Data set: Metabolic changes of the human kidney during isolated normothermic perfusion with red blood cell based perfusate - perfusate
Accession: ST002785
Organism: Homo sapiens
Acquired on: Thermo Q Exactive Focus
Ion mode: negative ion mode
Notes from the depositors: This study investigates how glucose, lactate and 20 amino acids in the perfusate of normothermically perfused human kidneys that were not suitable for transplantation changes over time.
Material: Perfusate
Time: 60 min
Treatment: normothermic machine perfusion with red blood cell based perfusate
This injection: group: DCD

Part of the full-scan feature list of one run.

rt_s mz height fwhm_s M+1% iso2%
70 187.007 3.2e6 3 7 4
70 311.168 1.3e6 4 18 4
70 297.152 5.1e5 4 14 4
72 289.075 4.3e5 3 11 4
75 243.899 4.1e5 58 - -
76 126.905 4.5e5 4 - -
77 205.159 3.7e5 16 - -
77 177.128 1.9e6 14 12 -
78 314.078 9.2e5 4 - -
79 112.985 5.1e5 34 - -
79 207.102 5.4e6 3 13 -
79 163.113 5.9e5 4 11 -
80 240.058 1.6e6 12 - -
80 396.348 4.3e5 13 - -
80 205.087 2.1e6 3 12 -
80 285.207 5.5e5 5 16 -
82 117.004 4.3e5 72 - -
83 224.061 2.3e6 7 19 -
83 151.040 7.1e5 11 - -
84 193.087 9.8e5 8 - -
85 225.062 3.2e6 7 - -
86 165.040 8.2e6 9 4 7
86 166.040 8.3e5 8 - -
86 315.074 5.8e5 8 - -
86 138.013 5.3e5 74 - -
86 149.009 4.9e5 8 - -
87 239.059 1.1e7 13 - -
87 313.078 4.5e6 8 - -
87 208.106 4.0e5 7 - -
87 241.056 1.1e6 13 - -
87 371.065 6.8e5 8 25 -
87 225.025 3.8e5 7 - -
89 205.087 1.4e6 6 14 -
89 309.279 5.1e5 5 22 -
89 447.063 4.4e5 6 35 25
89 223.028 4.1e6 7 - -
89 251.082 3.4e6 7 16 -
89 303.232 2.8e6 5 22 -
89 297.046 1.5e6 7 - -
89 327.232 1.4e6 6 - -
89 373.044 1.0e6 6 29 16
89 163.087 7.6e5 72 12 -
89 377.236 7.2e5 4 21 -
89 379.251 6.2e5 4 17 -
89 224.027 5.1e5 6 - -
89 109.040 5.0e5 73 - -
89 305.248 4.8e5 6 22 -
89 341.269 4.7e5 5 28 50
89 315.057 4.5e5 5 20 -
89 212.002 4.0e5 4 - -
89 311.295 4.0e5 5 23 -
89 307.263 3.8e5 5 25 -
89 286.202 3.8e5 5 - -
89 281.248 6.9e7 5 20 -
89 230.012 1.1e6 6 9 -
89 283.263 5.4e7 4 20 2
89 279.233 3.3e7 4 19 -
89 269.248 1.6e6 3 21 -
89 343.284 5.9e5 3 23 34
90 255.232 1.2e8 3 18 1
90 253.217 4.5e6 3 16 -
90 277.217 2.9e6 3 18 -
90 315.253 1.7e6 3 20 24
90 146.966 1.5e6 21 - -
90 241.039 1.2e6 6 - -
90 351.220 1.1e6 3 15 -
90 149.072 7.9e5 50 12 -
90 431.207 6.2e5 5 24 -
90 267.232 4.5e5 4 18 -
90 318.228 4.5e5 5 17 -
90 537.488 4.3e5 2 35 -
90 349.073 3.8e5 6 - -
90 301.022 3.6e5 4 - -
90 421.281 3.6e5 3 32 -
90 539.504 3.4e5 2 43 -
90 299.026 2.7e6 5 - -
90 241.217 1.4e6 3 22 -
90 511.473 5.4e5 2 30 -
90 300.025 5.4e5 5 - -
90 434.182 5.2e5 4 27 -
90 301.238 4.0e5 4 18 -
90 327.253 4.0e5 5 27 -
90 420.418 3.9e5 2 - -
90 301.005 3.5e5 4 - -
90 254.371 1.3e8 2 15 1
90 253.365 3.0e7 2 - -
90 277.144 9.7e6 2 16 2
90 227.201 5.4e6 2 14 -
90 314.392 4.5e6 2 16 10
90 252.358 4.1e6 2 - -
90 510.610 1.0e6 2 30 -
90 313.385 9.1e5 2 - -
90 350.358 8.9e5 2 16 -
90 336.374 4.2e5 2 - -
90 137.024 3.9e5 4 - -
91 199.170 3.1e6 2 11 -
91 223.097 1.6e6 2 12 -
91 297.243 1.3e6 2 20 -
91 509.749 8.8e5 2 25 -
91 387.180 7.8e5 2 24 -
91 185.154 5.5e5 3 - -
91 433.223 4.7e5 2 22 -
91 508.743 3.9e5 2 - -
91 251.352 3.7e5 2 - -
91 238.342 3.5e5 2 - -
91 213.186 3.4e5 3 - -
91 157.123 1.4e7 2 9 -
91 171.139 5.2e6 4 10 -
91 293.175 2.8e6 2 15 -
91 225.007 2.3e6 4 - -
91 271.227 1.1e6 2 15 -
91 595.493 8.0e5 2 40 -
91 169.123 7.2e5 2 12 -
91 593.478 6.5e5 2 39 -
91 300.376 6.4e5 2 16 -
91 299.259 5.7e5 2 19 -
91 269.212 5.0e5 2 - -
91 467.374 4.5e5 2 39 -
91 539.431 4.1e5 2 44 -
91 243.196 4.1e5 2 - -
91 398.486 3.9e5 2 - -
91 213.149 3.9e5 2 - -
91 445.332 3.6e5 2 28 -
91 143.107 6.2e7 2 9 -
91 353.160 2.9e7 2 19 2
91 129.055 9.0e6 3 6 -
91 187.134 6.0e6 2 9 -
91 416.155 4.5e6 3 20 3
91 141.092 2.3e6 3 8 -
91 286.078 1.9e6 16 7 7
91 185.118 7.6e5 3 - -
91 167.020 6.4e5 3 - -
91 221.082 4.9e5 2 - -
91 389.136 4.9e5 2 23 27
91 203.129 4.1e5 2 - -
91 113.097 3.7e5 2 - -
91 151.051 3.5e5 11 - -
92 346.099 4.9e6 16 - -
93 166.054 1.1e6 18 - -
93 84.009 5.0e5 15 - -
95 347.102 5.3e5 16 - -
95 157.872 3.8e5 13 - -
95 141.017 7.2e6 20 4 -
95 155.874 7.1e5 13 - -
98 157.087 9.7e5 10 - -
102 319.212 3.5e5 4 17 -
102 159.102 5.7e7 8 9 -
103 242.176 3.4e5 9 13 -
103 369.155 1.6e6 6 18 4
106 89.024 4.2e5 31 - -
107 146.966 2.5e6 25 - -
107 243.899 1.6e6 6 - -
107 245.894 5.8e5 6 - -
107 161.913 4.9e5 16 - -
114 135.894 6.9e5 6 - -
114 134.894 6.7e6 6 - -
114 136.891 1.8e6 6 - -
114 132.900 3.6e5 6 - -
115 115.007 1.3e6 83 4 33
116 130.944 1.2e6 9 - -
116 115.921 1.7e6 9 - -
116 172.958 5.8e5 6 - -
117 94.980 1.2e6 8 - -
117 182.093 7.1e5 56 - -
118 239.096 3.6e5 6 9 -
118 155.001 5.7e6 7 2 1
120 281.248 1.5e7 2 20 -
120 377.236 8.5e5 2 21 -
120 121.031 4.8e5 7 - -
120 311.168 4.7e5 6 18 -
120 317.224 4.5e5 2 23 33
120 325.184 4.4e5 6 20 -
120 303.232 4.3e5 2 25 -
120 283.264 2.9e7 2 20 2
120 279.232 6.7e6 2 16 -
120 117.928 1.8e6 7 8 -
120 379.251 1.6e6 2 18 -
120 156.996 1.3e6 3 7 5
120 269.248 1.0e6 2 17 -
120 319.240 6.7e5 2 17 30
120 224.061 6.5e5 2 23 -
120 345.281 3.7e5 2 19 -
120 375.220 3.6e5 2 18 -
121 255.232 5.1e7 2 18 1
121 116.928 1.6e7 7 - -
121 87.009 6.5e6 7 3 -
121 351.220 2.3e6 2 18 -
121 253.217 2.1e6 2 15 -
121 165.019 1.3e6 10 9 -
121 80.917 8.7e5 7 - -
121 114.934 7.2e5 7 - -
121 291.209 6.0e5 2 22 33
121 277.217 5.0e5 2 20 -
121 118.927 4.6e5 7 - -
121 225.007 3.8e5 2 - -
121 124.991 3.4e5 7 - -
121 254.371 2.8e7 2 14 1
121 253.364 6.3e6 2 - -
121 227.201 3.3e6 2 16 -
121 241.217 1.6e6 2 15 -
121 350.358 1.2e6 2 16 -
121 151.051 1.2e6 2 8 -
121 314.392 8.5e5 2 18 44
121 252.358 7.9e5 2 - -
121 115.040 7.6e5 8 6 -
121 78.919 7.3e5 7 - -
121 315.253 6.6e5 2 25 95
121 223.097 5.2e5 3 16 -
121 278.994 3.6e5 2 - -
121 425.173 3.4e5 2 25 27
121 322.055 2.7e6 8 8 37
121 229.057 9.9e5 2 8 -
121 130.957 8.0e5 7 - -
121 199.170 7.4e5 3 12 -
121 119.947 5.1e5 13 - -
121 387.180 3.7e5 2 27 -
122 129.055 7.4e6 9 6 -
122 277.144 1.1e6 3 18 -
122 171.139 1.1e6 4 11 -
122 157.123 5.9e6 4 9 -
124 134.894 1.6e7 146 - -
124 135.894 1.7e6 63 - -
124 136.891 4.8e6 146 - -
124 203.128 7.2e5 6 13 9
125 143.107 8.3e7 5 9 -
129 129.092 7.4e5 9 7 -
129 171.102 4.6e5 31 - -
130 194.905 1.9e6 74 - -
131 141.092 3.7e6 10 9 -
135 187.134 8.8e5 14 10 -
137 132.868 7.6e5 77 - -
137 134.865 4.9e5 66 - -
137 115.076 1.0e6 19 - -
157 353.160 1.4e7 19 20 2
157 389.136 3.9e6 18 19 32
163 195.079 8.3e5 40 - -
167 147.045 3.4e5 24 10 -
177 124.991 4.6e5 36 - -
178 94.925 8.9e5 120 - -
180 121.029 8.2e5 31 7 -
180 279.038 5.9e5 25 - -
185 151.026 7.5e6 30 - -
185 208.934 5.2e5 60 - -
186 152.029 4.1e5 28 9 -
190 171.008 5.3e6 32 - -
190 173.005 1.9e6 32 - -
191 135.031 2.1e7 33 - -
192 194.045 6.0e5 29 - -
192 136.034 9.6e5 32 - -
195 165.055 4.0e5 36 - -
196 92.928 1.3e6 127 - -
197 108.920 3.7e5 42 - -
197 87.972 1.2e6 47 - -
199 142.973 3.7e6 44 - -
199 140.976 3.5e6 45 - -
199 70.946 1.9e6 51 - -
199 125.946 6.9e5 44 - -
201 195.976 2.3e6 38 - -
201 193.979 1.7e6 38 - -
201 144.970 1.2e6 45 - -
201 123.949 6.6e5 44 - -
202 89.969 9.2e5 47 - -
202 197.973 1.1e6 38 - -
203 106.923 3.7e5 42 - -
204 198.954 4.5e5 40 - -
205 72.943 1.6e6 53 - -
208 330.918 4.3e5 46 - -
208 252.941 4.8e5 46 - -
215 158.939 1.1e6 70 - -
215 162.842 6.5e5 95 - -
216 220.971 6.3e5 66 - -
217 150.025 2.3e6 33 - -
217 164.839 6.5e5 94 - -
217 203.129 4.0e5 69 11 -
218 148.028 6.8e6 34 - -
220 96.970 1.4e6 52 - -
220 98.967 5.5e5 45 - -
220 174.964 5.9e5 23 10 -
221 369.155 4.0e6 57 19 3
221 405.132 1.7e6 27 18 32
221 385.150 6.2e5 37 - -
222 159.939 4.7e5 115 - -
222 160.935 1.6e6 38 - -
222 165.019 1.0e6 50 8 -
222 131.035 5.6e5 13 - -
224 131.071 4.9e6 23 - -
240 112.051 1.2e7 32 4 -
240 135.971 3.8e5 101 - -
244 175.047 3.6e5 30 - -
245 125.024 1.1e6 34 - -
245 135.894 1.7e6 84 - -
246 132.900 9.6e5 58 - -
246 137.892 4.3e5 56 5 -
248 178.051 1.7e6 43 - -
250 199.038 3.5e5 46 8 -
251 432.151 3.8e5 31 19 -
252 119.947 4.1e5 71 - -
272 109.040 3.7e5 401 - -
273 146.966 1.8e6 84 - -
311 147.092 1.1e6 335 - -
319 158.072 9.3e5 329 - -
319 89.001 3.4e5 7 - -
321 186.103 2.2e6 350 - -
321 214.135 3.4e5 453 - -
323 89.046 3.5e5 4 - -
325 90.027 3.9e6 56 - -
325 89.047 3.6e5 3 - -
325 376.110 5.3e5 48 - -
328 179.056 3.9e6 46 - -
329 201.038 2.0e6 46 - -
329 171.027 1.1e6 71 - -
329 189.046 3.6e5 46 - -
330 89.024 1.1e8 55 - -
330 187.042 3.4e7 47 - -
330 186.045 7.9e6 47 - -
330 146.983 5.5e5 73 - -
331 170.082 3.7e5 61 - -
331 185.012 4.5e5 56 - -
332 188.045 2.4e6 46 - -
332 91.028 7.1e5 53 6 -
332 200.119 7.0e5 452 - -
333 89.001 3.4e5 3 - -
335 89.047 3.4e5 3 - -
337 115.021 3.6e5 64 - -
338 89.002 3.3e5 4 - -
339 89.047 3.4e5 6 - -
365 364.096 6.9e5 45 - -
388 201.057 4.2e5 48 10 -
389 263.103 1.3e6 57 - -
404 103.040 2.7e6 48 - -
436 277.073 8.8e5 52 - -
441 73.029 7.8e5 410 - -
443 186.103 1.7e6 76 - -
455 278.981 1.2e6 59 10 3
462 225.061 7.7e5 36 - -
464 367.105 1.5e6 31 - -
465 366.108 3.7e5 30 - -
466 215.032 1.5e7 48 7 32
466 222.076 7.0e5 44 7 31
466 187.042 4.5e5 1 - -
468 71.014 3.5e5 10 - -
469 101.024 8.8e5 66 - -
470 180.059 8.4e5 59 - -
472 179.056 1.2e7 64 - -
472 242.051 4.8e6 54 - -
472 359.119 9.4e5 40 - -
472 161.045 1.5e6 64 - -
472 143.035 8.4e5 65 - -
473 71.014 3.4e5 2 - -
473 187.042 3.7e5 1 - -
474 239.077 7.8e6 60 9 2
474 160.935 3.4e5 135 - -
476 113.024 8.6e5 62 - -
476 71.014 3.3e5 7 - -
477 246.121 4.8e5 58 - -
479 269.087 6.5e5 105 - -
479 186.100 4.4e5 52 - -
481 121.031 5.1e5 265 - -
481 84.009 3.8e5 84 - -
483 229.144 3.5e5 9 - -
484 167.021 4.0e6 12 - -
486 369.120 2.8e6 39 12 -
487 271.103 5.7e5 24 - -
488 237.077 3.3e6 18 12 -
488 266.088 3.6e5 30 13 -
490 368.124 7.4e5 37 - -
492 244.067 7.1e6 35 6 2
494 182.075 2.3e6 34 - -
495 217.048 1.2e7 38 - -
495 219.045 3.7e6 39 - -
495 241.093 3.5e6 34 - -
495 279.089 5.0e5 28 - -
496 146.046 1.2e6 8 5 -
496 218.051 7.0e5 34 - -
497 128.035 1.1e7 8 6 1
497 310.114 3.1e6 7 11 2
497 308.098 1.0e6 7 - -
497 163.061 3.4e5 32 - -
497 181.071 3.4e7 35 - -
498 227.077 3.4e5 21 - -
500 371.136 6.8e6 21 12 3
500 370.139 1.7e6 17 - -
500 183.075 3.8e5 34 - -
502 280.997 3.3e5 27 - -
502 185.056 3.2e6 9 7 -
502 367.135 5.4e5 7 13 -
503 171.066 1.0e6 8 9 -
504 164.071 2.9e6 19 9 -
508 103.003 3.6e6 13 3 1
509 285.045 5.3e5 60 - -
517 130.087 1.1e7 28 7 -
517 123.021 4.6e5 32 - -
520 186.103 1.4e6 142 - -
528 132.868 1.3e6 158 - -
528 134.865 1.3e6 130 - -
528 136.863 3.4e5 135 - -
532 203.082 1.5e6 16 10 -
537 128.035 2.0e6 14 5 1
539 176.092 6.9e5 20 - -
545 148.043 1.1e6 25 - -
